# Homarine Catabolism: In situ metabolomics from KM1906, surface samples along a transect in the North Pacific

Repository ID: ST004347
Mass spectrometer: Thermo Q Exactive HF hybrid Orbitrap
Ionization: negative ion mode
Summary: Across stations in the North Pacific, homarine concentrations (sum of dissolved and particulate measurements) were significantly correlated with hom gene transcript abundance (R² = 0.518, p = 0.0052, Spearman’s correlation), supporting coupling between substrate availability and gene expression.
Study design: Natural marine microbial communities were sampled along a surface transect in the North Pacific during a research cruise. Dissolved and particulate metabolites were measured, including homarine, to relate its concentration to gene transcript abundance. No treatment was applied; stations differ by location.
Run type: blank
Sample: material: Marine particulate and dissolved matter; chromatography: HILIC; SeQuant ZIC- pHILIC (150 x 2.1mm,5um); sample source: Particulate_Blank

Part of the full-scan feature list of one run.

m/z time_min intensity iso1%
227.057 3.68 4.5e4 -
212.132 3.70 9.1e4 -
136.936 3.70 4.1e4 -
219.175 3.71 5.7e4 -
122.071 3.71 4.0e4 -
107.035 3.73 3.2e5 -
91.029 3.73 2.2e5 -
258.921 3.73 2.0e5 -
65.013 3.73 1.9e5 -
163.062 3.73 1.0e5 -
133.051 3.73 1.0e5 -
121.051 3.73 9.6e4 -
107.043 3.73 9.4e4 -
212.240 3.73 9.0e4 -
150.066 3.73 8.6e4 -
81.045 3.73 8.4e4 -
130.040 3.73 7.2e4 -
107.024 3.73 6.3e4 -
215.092 3.73 6.2e4 -
99.019 3.73 6.2e4 -
159.066 3.73 5.6e4 -
68.013 3.76 1.3e5 -
151.039 3.76 5.1e4 -
94.029 3.76 4.2e4 -
94.996 3.76 4.0e4 -
61.115 3.77 1.1e5 -
105.045 3.77 6.6e4 -
136.051 3.77 6.0e4 -
95.024 3.77 5.7e4 -
114.935 3.79 2.0e5 -
335.902 3.79 5.6e4 -
253.217 3.79 5.4e4 -
285.270 3.80 4.3e4 -
137.986 3.80 4.2e4 -
111.019 3.80 4.1e4 -
211.912 3.82 2.4e5 -
94.931 3.82 8.9e4 -
370.868 3.82 4.3e4 -
201.113 3.83 7.3e4 -
95.027 3.83 5.2e4 -
358.881 3.83 4.0e4 -
185.154 3.83 4.0e4 -
227.284 3.87 8.0e4 -
164.035 3.87 5.7e4 -
188.092 3.88 5.5e4 -
157.086 3.88 5.5e4 -
61.017 3.90 2.4e5 -
143.070 3.90 5.8e4 -
165.018 3.90 4.4e4 -
114.935 3.93 2.1e5 -
180.958 3.93 4.6e4 -
265.157 3.94 6.2e4 -
111.019 3.94 5.9e4 -
61.036 3.94 4.8e4 -
106.980 3.97 4.0e4 -
257.925 4.00 6.6e4 -
151.039 4.02 5.8e4 -
135.043 4.02 3.9e4 -
114.935 4.04 2.5e5 -
128.034 4.04 6.7e4 -
276.932 4.04 6.1e4 -
94.931 4.04 5.3e4 -
123.526 4.04 4.1e4 -
92.024 4.05 1.4e5 -
93.017 4.05 7.7e4 -
165.018 4.05 5.8e4 -
300.979 4.07 1.8e5 -
194.076 4.07 1.3e5 -
212.017 4.07 1.1e5 -
163.062 4.07 1.1e5 -
95.024 4.07 1.0e5 -
81.045 4.07 9.9e4 -
133.051 4.07 8.9e4 -
186.078 4.07 5.1e4 -
68.024 4.07 4.4e4 -
115.039 4.08 2.0e5 -
140.009 4.08 9.4e4 -
212.937 4.08 5.2e4 -
109.040 4.10 2.8e5 -
312.172 4.10 5.1e4 -
72.992 4.10 4.5e4 -
169.086 4.10 4.1e4 -
158.126 4.10 3.8e4 -
91.029 4.11 1.9e5 -
145.051 4.11 1.8e5 -
148.051 4.11 1.3e5 -
65.997 4.11 1.2e5 -
105.045 4.11 8.2e4 -
111.055 4.11 7.3e4 -
337.331 4.11 7.2e4 -
124.051 4.11 7.2e4 -
137.035 4.11 6.8e4 -
159.066 4.11 6.4e4 -
99.019 4.11 6.0e4 -
188.092 4.11 5.8e4 -
215.082 4.11 4.0e4 -
115.075 4.13 3.0e5 -
114.935 4.13 2.4e5 -
130.040 4.13 7.2e4 -
150.066 4.13 6.5e4 -
253.217 4.13 5.6e4 -
131.035 4.13 5.4e4 -
93.019 4.13 4.2e4 -
63.961 4.14 4.6e4 -
94.029 4.14 4.6e4 -
112.998 4.17 6.9e4 -
123.501 4.17 4.7e4 -
234.921 4.21 6.1e4 -
215.083 4.21 5.1e4 -
411.089 4.21 5.1e4 -
157.086 4.21 3.9e4 -
180.958 4.22 6.2e4 -
195.906 4.22 5.3e4 -
129.018 4.22 4.5e4 -
123.502 4.22 4.4e4 -
281.249 4.24 1.7e5 -
292.192 4.24 8.7e4 -
118.040 4.25 8.0e4 -
184.937 4.25 6.9e4 -
326.188 4.25 6.3e4 -
132.056 4.27 2.0e5 -
107.024 4.28 5.9e4 -
87.008 4.28 4.4e4 -
143.070 4.30 5.4e4 -
283.630 4.30 4.6e4 -
151.039 4.33 6.1e4 -
257.239 4.33 5.4e4 -
261.096 4.34 1.9e5 -
126.904 4.36 1.2e5 -
123.504 4.36 4.5e4 -
114.935 4.38 2.4e5 -
61.036 4.39 5.2e4 -
214.080 4.41 2.8e5 -
128.034 4.41 5.9e4 -
249.970 4.42 1.6e5 -
227.286 4.42 8.5e4 -
184.937 4.42 5.4e4 -
138.940 4.42 4.4e4 -
248.080 4.44 1.2e5 -
241.217 4.44 7.7e4 -
560.875 4.44 7.7e4 -
111.019 4.44 6.2e4 -
125.899 4.44 5.1e4 -
91.029 4.45 3.1e5 -
65.013 4.45 2.5e5 -
92.024 4.45 1.9e5 -
134.035 4.45 1.6e5 -
65.997 4.45 1.5e5 -
82.029 4.45 1.5e5 -
123.055 4.45 1.3e5 -
120.056 4.45 1.2e5 -
121.051 4.45 1.1e5 -
111.055 4.45 8.1e4 -
122.071 4.45 3.9e4 -
236.951 4.47 2.1e5 -
146.024 4.47 7.4e4 -
114.019 4.48 5.7e4 -
87.008 4.48 5.2e4 -
326.188 4.48 5.2e4 -
265.157 4.48 5.1e4 -
93.017 4.48 4.4e4 -
146.965 4.51 2.1e5 -
227.057 4.51 4.5e4 -
132.983 4.51 4.3e4 -
147.962 4.53 1.2e5 -
171.102 4.53 6.7e4 -
209.949 4.53 5.1e4 -
64.988 4.53 4.0e4 -
63.991 4.55 9.7e4 -
285.271 4.55 7.1e4 -
298.914 4.55 5.8e4 -
292.192 4.55 5.3e4 -
313.931 4.56 3.1e5 -
143.107 4.58 2.2e5 -
391.909 4.58 6.0e4 -
185.154 4.59 4.1e4 -
314.929 4.62 1.5e5 -
227.281 4.64 7.2e4 -
61.017 4.65 3.2e5 -
61.017 4.65 2.6e5 -
211.912 4.65 2.2e5 -
114.935 4.65 2.2e5 -
212.240 4.65 9.5e4 -
94.931 4.65 8.7e4 -
107.035 4.67 3.1e5 -
312.172 4.67 4.1e4 -
237.950 4.68 6.9e4 -
276.932 4.68 5.8e4 -
135.035 4.68 5.3e4 -
93.017 4.68 5.1e4 -
219.175 4.68 4.0e4 -
165.019 4.70 4.1e4 -
358.881 4.73 4.7e4 -
109.040 4.75 3.0e5 -
91.029 4.75 2.3e5 -
82.040 4.75 2.2e5 -
132.056 4.75 2.2e5 -
65.997 4.75 1.4e5 -
134.035 4.75 1.1e5 -
136.051 4.75 9.6e4 -
